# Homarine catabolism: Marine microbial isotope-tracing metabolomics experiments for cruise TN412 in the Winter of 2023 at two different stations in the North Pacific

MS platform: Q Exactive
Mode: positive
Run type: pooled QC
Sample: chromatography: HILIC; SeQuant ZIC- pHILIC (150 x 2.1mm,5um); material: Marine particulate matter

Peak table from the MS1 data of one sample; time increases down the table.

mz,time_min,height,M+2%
279.159,20.08,4.6e4,-
313.143,20.08,3.6e4,-
234.185,20.08,3.5e4,-
256.264,20.10,1.6e5,-
123.067,20.13,5.3e4,-
100.076,20.15,1.3e5,-
72.081,20.16,1.3e5,-
343.296,20.18,2.3e4,-
142.939,20.19,4.5e4,-
164.921,20.21,5.2e4,-
77.039,20.21,4.6e4,-
144.043,20.21,4.5e4,-
186.185,20.23,2.4e4,-
142.006,20.27,3.3e4,-
110.072,20.29,4.6e4,-
164.136,20.29,2.4e4,-
92.037,20.30,1.9e5,-
176.093,20.30,6.4e4,-
102.092,20.32,1.3e5,-
340.916,20.32,2.6e4,-
163.075,20.35,4.0e4,-
114.067,20.35,2.8e4,-
60.045,20.37,1.7e5,-
178.903,20.43,3.4e4,-
142.006,20.43,3.2e4,-
124.051,20.48,4.0e4,-
142.006,20.59,3.2e4,-
137.984,20.64,6.2e4,-
90.092,20.67,1.3e5,-
167.107,20.67,2.9e4,-
129.077,20.68,3.9e4,-
222.112,20.68,2.5e4,-
284.197,20.73,2.3e4,-
102.013,20.75,1.8e5,-
100.076,20.75,1.4e5,-
77.039,20.75,4.5e4,-
95.050,20.83,2.2e5,-
60.045,20.84,1.7e5,-
62.061,20.87,2.1e5,-
208.935,20.89,4.7e4,-
115.095,20.92,4.5e4,-
137.984,20.97,6.1e4,-
142.006,21.16,2.7e4,-
260.998,21.19,3.0e4,-
137.984,21.22,6.8e4,-
180.044,21.22,4.3e4,-
72.081,21.27,1.4e5,-
112.062,21.27,9.2e4,-
144.043,21.27,5.1e4,-
207.018,21.27,4.5e4,-
97.040,21.27,3.8e4,-
136.950,21.27,3.6e4,-
124.042,21.27,2.9e4,-
75.056,21.29,1.8e5,-
194.997,21.29,2.5e4,-
142.006,21.32,3.2e4,-
188.948,21.33,2.6e4,-
198.001,21.38,1.6e5,-
178.986,21.38,7.8e4,-
102.092,21.43,1.2e5,-
186.953,21.45,5.3e4,-
115.964,21.46,4.4e4,-
95.050,21.48,2.2e5,-
75.056,21.48,1.8e5,-
137.082,21.48,4.0e4,-
60.045,21.49,1.7e5,-
141.983,21.51,3.9e4,-
230.916,21.51,2.8e4,-
60.064,21.54,2.5e4,-
142.005,21.56,3.1e4,-
142.006,21.64,2.8e4,-
112.051,21.67,2.8e4,-
77.039,21.70,3.3e4,-
164.971,21.78,5.5e4,-
200.968,21.78,3.6e4,-
142.006,21.78,3.5e4,-
60.045,21.81,1.7e5,-
128.082,21.84,2.4e4,-
92.037,21.91,1.3e5,-
166.966,21.91,2.6e4,-
137.984,21.99,7.1e4,-
296.926,21.99,5.4e4,-
77.039,21.99,2.9e4,-
161.050,21.99,2.4e4,-
90.092,22.02,1.5e5,-
142.006,22.02,3.3e4,-
123.067,22.03,5.3e4,-
75.056,22.05,2.0e5,-
137.082,22.05,4.1e4,-
77.039,22.11,5.4e4,-
142.005,22.11,3.1e4,-
86.061,22.13,1.0e5,-
115.964,22.16,4.6e4,-
142.006,22.16,2.9e4,-
95.050,22.18,2.3e5,-
100.076,22.18,1.2e5,-
125.071,22.18,4.3e4,-
124.087,22.27,1.1e5,-
142.005,22.32,3.1e4,-
87.092,22.35,1.3e5,-
164.921,22.35,1.3e5,-
78.956,22.35,1.0e5,-
168.946,22.35,8.6e4,-
234.918,22.35,8.2e4,-
160.901,22.35,7.2e4,-
142.939,22.35,6.1e4,-
252.046,22.35,5.9e4,-
184.920,22.35,5.5e4,-
117.066,22.35,4.6e4,-
76.076,22.35,4.4e4,-
69.045,22.35,4.0e4,-
309.041,22.35,3.2e4,-
96.056,22.35,3.2e4,-
112.062,22.37,6.8e4,-
77.039,22.43,6.3e4,-
274.944,22.48,4.6e4,-
92.037,22.52,1.4e5,-
102.092,22.59,1.3e5,-
234.918,22.67,4.1e4,-
142.006,22.67,3.7e4,-
83.061,22.70,2.3e5,-
136.950,22.71,4.5e4,-
179.990,22.76,6.0e4,-
142.006,22.78,5.1e4,-
88.076,22.86,2.2e5,-
180.003,22.86,1.9e5,-
96.958,22.86,1.3e5,-
217.008,22.86,2.7e4,-
216.954,22.86,2.4e4,-
181.939,22.92,1.2e5,-
174.001,22.92,9.0e4,-
77.039,22.92,6.5e4,-
183.939,22.92,4.2e4,-
185.941,22.92,4.0e4,-
260.944,22.92,3.4e4,-
182.940,22.92,3.4e4,-
222.966,22.92,2.5e4,-
199.997,22.97,3.8e4,-
256.958,22.97,3.3e4,-
156.987,23.00,8.2e4,-
142.006,23.00,5.0e4,-
282.925,23.00,3.9e4,-
182.966,23.02,4.8e4,-
247.983,23.02,2.9e4,-
199.980,23.03,2.6e4,-
219.971,23.05,8.5e4,-
263.961,23.05,3.9e4,-
178.969,23.06,1.5e5,-
156.003,23.06,7.3e4,-
155.990,23.06,3.6e4,-
134.955,23.08,4.2e4,-
196.938,23.08,3.1e4,-
102.092,23.10,1.2e5,-
96.958,23.11,1.6e5,-
141.051,23.13,8.5e4,-
203.993,23.13,3.8e4,-
171.959,23.13,3.0e4,-
274.906,23.13,2.8e4,-
125.038,23.14,4.2e4,-
155.982,23.14,3.4e4,-
237.982,23.16,2.5e4,-
215.974,23.19,1.0e5,-
130.933,23.19,6.2e4,-
122.007,23.19,5.4e4,-
124.041,23.19,3.6e4,-
175.981,23.21,8.2e4,-
100.025,23.21,8.2e4,-
96.958,23.22,1.6e5,-
174.947,23.24,1.2e5,-
196.967,23.24,7.2e4,-
78.014,23.24,4.4e4,-
152.965,23.24,3.2e4,-
118.006,23.24,2.6e4,-
116.002,23.25,8.2e4,-
137.984,23.25,6.8e4,-
278.940,23.25,5.0e4,-
274.919,23.25,4.0e4,-
195.983,23.25,3.1e4,-
75.056,23.27,1.3e5,-
236.897,23.27,5.8e4,-
82.014,23.27,5.6e4,-
170.925,23.27,3.4e4,-
156.946,23.27,3.2e4,-
220.920,23.27,3.1e4,-
62.061,23.29,1.4e5,-
198.962,23.29,5.9e4,-
192.958,23.29,5.0e4,-
120.972,23.30,5.3e4,-
100.979,23.30,5.1e4,-
162.929,23.32,2.3e5,-
214.940,23.32,1.5e5,-
278.928,23.32,5.0e4,-
218.895,23.32,3.4e4,-
302.869,23.32,3.4e4,-
222.917,23.32,2.6e4,-
220.938,23.32,2.4e4,-
200.951,23.34,1.6e5,-
142.006,23.34,5.4e4,-
240.919,23.34,3.7e4,-
300.922,23.34,3.0e4,-
218.949,23.35,1.4e5,-
102.092,23.35,1.4e5,-
136.950,23.35,8.8e4,-
184.961,23.35,5.2e4,-
142.948,23.37,4.6e4,-
95.040,23.37,3.8e4,-
240.943,23.38,9.5e4,-
244.941,23.38,2.6e4,-
102.013,23.40,2.2e5,-
280.911,23.40,1.1e5,-
266.922,23.40,5.6e4,-
300.910,23.40,5.0e4,-
346.883,23.40,3.8e4,-
118.990,23.40,3.1e4,-
284.868,23.40,2.3e4,-
186.944,23.41,9.0e4,-
362.898,23.41,3.1e4,-
224.909,23.41,2.3e4,-
97.008,23.45,6.9e4,-
240.931,23.45,3.9e4,-
75.056,23.48,1.5e5,-
164.930,23.48,7.7e4,-
284.921,23.48,4.1e4,-
306.903,23.48,3.1e4,-
259.148,23.50,9.0e4,-
280.936,23.50,5.0e4,-
186.912,23.50,4.8e4,-
220.957,23.50,2.9e4,-
306.915,23.51,4.1e4,-
98.072,23.53,1.4e5,-
206.943,23.53,1.3e5,-
378.905,23.53,5.2e4,-
202.946,23.53,4.7e4,-
358.880,23.53,3.6e4,-
272.915,23.53,3.2e4,-
184.889,23.53,2.4e4,-
398.867,23.54,3.1e4,-
97.065,23.54,2.6e4,-
119.069,23.56,1.4e5,-
160.023,23.56,8.7e4,-
440.830,23.56,3.1e4,-
308.886,23.57,9.2e4,-
96.024,23.59,6.8e4,-
374.858,23.61,6.4e4,-
250.933,23.61,5.0e4,-
356.897,23.61,4.8e4,-
546.794,23.61,3.3e4,-
414.850,23.61,3.2e4,-
438.859,23.61,3.0e4,-
352.900,23.61,2.9e4,-
352.876,23.61,2.7e4,-
99.532,23.61,2.6e4,-
104.071,23.62,2.1e5,-
242.914,23.62,2.7e4,-
312.907,23.64,1.0e5,-
171.102,23.64,2.9e4,-
422.869,23.64,2.7e4,-
418.872,23.65,2.9e4,-
485.899,23.65,2.6e4,-
226.904,23.67,3.9e4,-
290.884,23.70,3.8e4,-
127.075,23.70,3.1e4,-
487.840,23.70,3.0e4,-
520.825,23.70,2.3e4,-
77.039,23.71,1.1e5,-
170.027,23.71,4.9e4,-
444.851,23.71,4.4e4,-
118.123,23.71,4.1e4,-
570.804,23.71,3.1e4,-
498.830,23.71,2.6e4,-
105.045,23.73,5.1e4,-
226.053,23.73,5.0e4,-
604.808,23.73,4.6e4,-
434.858,23.73,3.0e4,-
498.846,23.73,2.7e4,-
509.835,23.73,2.7e4,-
143.107,23.73,2.7e4,-
517.819,23.73,2.6e4,-
183.102,23.73,2.5e4,-
551.826,23.73,2.5e4,-
531.817,23.75,4.3e4,-
562.816,23.75,4.1e4,-
615.798,23.75,4.0e4,-
467.843,23.75,3.4e4,-
582.826,23.75,2.5e4,-
86.061,23.76,1.3e5,-
84.056,23.76,4.3e4,-
124.097,23.78,3.0e4,-
142.004,23.79,4.3e4,-
707.811,23.79,3.9e4,-
151.097,23.79,2.8e4,-
96.053,23.81,6.3e4,-
110.072,23.81,4.4e4,-
149.060,23.81,4.3e4,-
107.071,23.82,5.1e4,-
136.950,23.84,1.1e5,-
77.039,23.86,1.7e5,-
107.086,23.86,5.0e4,-
216.095,23.87,1.3e5,-
292.908,23.87,7.9e4,-
186.944,23.89,1.2e5,-
212.074,23.90,1.8e5,-
250.892,23.90,8.6e4,-
90.092,23.93,1.8e5,-
213.939,23.93,1.0e5,-
308.886,23.95,1.0e5,-
426.868,23.98,1.2e5,-
93.022,24.02,1.9e5,-
781.806,24.02,1.8e5,-
292.921,24.02,1.7e5,-
98.072,24.02,1.7e5,-
169.980,24.04,1.9e5,-
359.922,24.05,2.1e5,-
487.367,24.10,2.0e5,-
85.077,24.11,1.9e5,-
212.074,24.13,1.9e5,-
870.703,24.13,1.9e5,-
443.904,24.14,1.8e5,-
666.823,24.19,2.4e5,-
476.376,24.20,2.4e5,-
678.815,24.20,2.1e5,-
624.832,24.20,2.1e5,-
780.837,24.22,2.3e5,-
699.797,24.26,2.4e5,-
359.922,24.28,2.1e5,-
251.945,24.29,2.0e5,-
227.286,24.29,2.0e5,-
761.296,24.32,2.1e5,-
169.980,24.32,2.1e5,-
238.068,24.34,2.2e5,-
510.851,24.34,1.8e5,-
572.822,24.38,2.4e5,-
215.088,24.40,1.9e5,-
253.932,24.47,1.2e5,-
212.033,24.49,1.4e5,-
308.886,24.50,1.4e5,-
118.087,24.52,1.7e5,-
180.964,24.55,2.3e5,-
268.894,24.55,2.3e5,-
206.943,24.55,1.1e5,-
374.857,24.56,9.5e4,-
103.087,24.58,1.3e5,-
186.944,24.58,1.0e5,-
484.896,24.59,2.0e5,-
112.980,24.59,1.3e5,-
226.937,24.59,6.5e4,-
64.987,24.59,5.8e4,-
136.950,24.63,7.7e4,-
162.929,24.64,2.2e5,-
142.004,24.64,8.3e4,-
113.116,24.67,1.6e5,-
777.799,24.67,5.5e4,-
682.825,24.67,5.4e4,-
374.893,24.67,4.7e4,-
122.007,24.67,4.6e4,-
556.853,24.67,3.9e4,-
671.835,24.67,3.8e4,-
735.808,24.67,3.7e4,-
120.024,24.69,1.9e5,-
119.082,24.69,1.5e5,-
96.958,24.69,1.4e5,-
462.821,24.69,7.6e4,-
239.139,24.69,6.7e4,-
724.816,24.69,5.9e4,-
651.825,24.69,5.5e4,-
732.803,24.69,4.9e4,-
126.103,24.69,4.8e4,-
568.785,24.69,3.9e4,-
567.843,24.69,3.7e4,-
88.051,24.69,3.6e4,-
123.056,24.69,3.4e4,-
195.088,24.69,3.3e4,-
626.838,24.69,3.2e4,-
259.148,24.70,6.5e4,-
129.066,24.70,2.7e4,-
542.858,24.72,9.3e4,-
396.849,24.72,9.1e4,-
648.821,24.72,6.9e4,-
586.821,24.72,4.2e4,-
816.786,24.72,3.8e4,-
296.046,24.72,3.8e4,-
141.051,24.72,3.0e4,-
606.830,24.72,3.0e4,-
356.856,24.73,2.1e5,-
104.071,24.73,1.7e5,-
334.874,24.73,1.7e5,-
312.892,24.73,1.6e5,-
480.857,24.73,7.6e4,-
564.839,24.73,7.1e4,-
224.913,24.73,6.6e4,-
418.857,24.73,6.5e4,-
268.902,24.73,6.1e4,-
186.918,24.73,6.0e4,-
142.061,24.73,5.9e4,-
502.839,24.73,5.5e4,-
292.882,24.73,5.4e4,-
440.839,24.73,4.9e4,-
194.118,24.73,4.3e4,-
284.867,24.73,3.9e4,-
748.777,24.73,3.9e4,-
